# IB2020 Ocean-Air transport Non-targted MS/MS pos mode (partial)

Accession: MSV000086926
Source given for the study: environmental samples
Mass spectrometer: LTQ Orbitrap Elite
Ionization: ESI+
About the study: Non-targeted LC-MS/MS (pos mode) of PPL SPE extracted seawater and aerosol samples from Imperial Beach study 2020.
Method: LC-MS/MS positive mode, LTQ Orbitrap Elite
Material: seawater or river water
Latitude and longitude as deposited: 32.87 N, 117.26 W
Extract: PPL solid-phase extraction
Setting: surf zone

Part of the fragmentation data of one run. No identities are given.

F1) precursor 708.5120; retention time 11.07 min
#	Ion m/z	height
1	127.0675	419
2	218.1058	381
3	220.8958	364
4	236.1480	659
5	266.0217	379
6	446.3426	646
7	472.3618	999
8	498.3730	768
9	576.1148	398
10	577.0129	362

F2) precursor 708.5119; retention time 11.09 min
#	Ion m/z	height
1	68.9976	731
2	70.9370	504
3	77.1011	511
4	117.8726	502
5	236.1515	765
6	301.9153	512
7	392.2759	724
8	498.3816	999
9	607.3776	922
10	679.8215	511

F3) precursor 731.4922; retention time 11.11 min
#	Ion m/z	height
1	110.9232	865
2	180.1105	878
3	262.7941	999
4	345.9138	974
5	456.3554	912
6	485.7885	883
7	494.3478	869
8	547.2000	933
9	551.2441	931
10	606.8909	904

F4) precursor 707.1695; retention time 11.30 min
#	Ion m/z	height
1	190.2230	44
2	236.1498	86
3	378.4271	65
4	446.3484	165
5	454.3481	71
6	472.3625	205
7	480.3640	43
8	498.3720	121
9	660.9926	44
10	707.1675	999

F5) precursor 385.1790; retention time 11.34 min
#	Ion m/z	height
1	384.1368	62
2	384.3251	7
3	385.1364	369
4	385.1805	999
5	385.2909	187

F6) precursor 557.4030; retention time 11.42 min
#	Ion m/z	height
1	89.0597	322
2	91.9643	107
3	130.9680	134
4	133.0849	354
5	236.8663	106
6	261.1299	538
7	305.1206	259
8	365.3016	352
9	368.7937	130
10	529.2214	999

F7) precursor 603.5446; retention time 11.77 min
#	Ion m/z	height
1	251.0445	5
2	483.3634	8
3	603.5427	999

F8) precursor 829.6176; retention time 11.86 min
#	Ion m/z	height
1	195.0987	111
2	199.8224	77
3	319.7233	81
4	321.2400	238
5	337.2732	121
6	501.3271	91
7	531.3640	999
8	657.4977	226
9	824.1868	80
10	829.6196	557

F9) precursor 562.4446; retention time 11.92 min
#	Ion m/z	height
1	71.0850	24
2	85.1003	25
3	89.0590	27
4	133.0854	23
5	195.1214	53
6	265.0616	252
7	310.1619	62
8	391.2022	516
9	517.3418	378
10	562.4447	999

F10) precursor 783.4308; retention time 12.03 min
#	Ion m/z	height
1	270.9856	105
2	273.1799	99
3	329.0268	52
4	555.2198	999
5	556.2230	235
6	783.4278	443

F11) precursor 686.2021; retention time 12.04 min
#	Ion m/z	height
1	91.0570	460
2	167.0553	325
3	225.0427	296
4	239.0948	478
5	299.0619	190
6	355.0691	256
7	357.0678	320
8	359.0278	834
9	360.0288	450
10	361.0260	999

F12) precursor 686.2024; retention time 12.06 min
#	Ion m/z	height
1	91.0571	422
2	167.0552	350
3	225.0426	296
4	239.0948	474
5	299.0616	232
6	355.0695	274
7	357.0677	320
8	359.0280	851
9	360.0285	544
10	361.0259	999
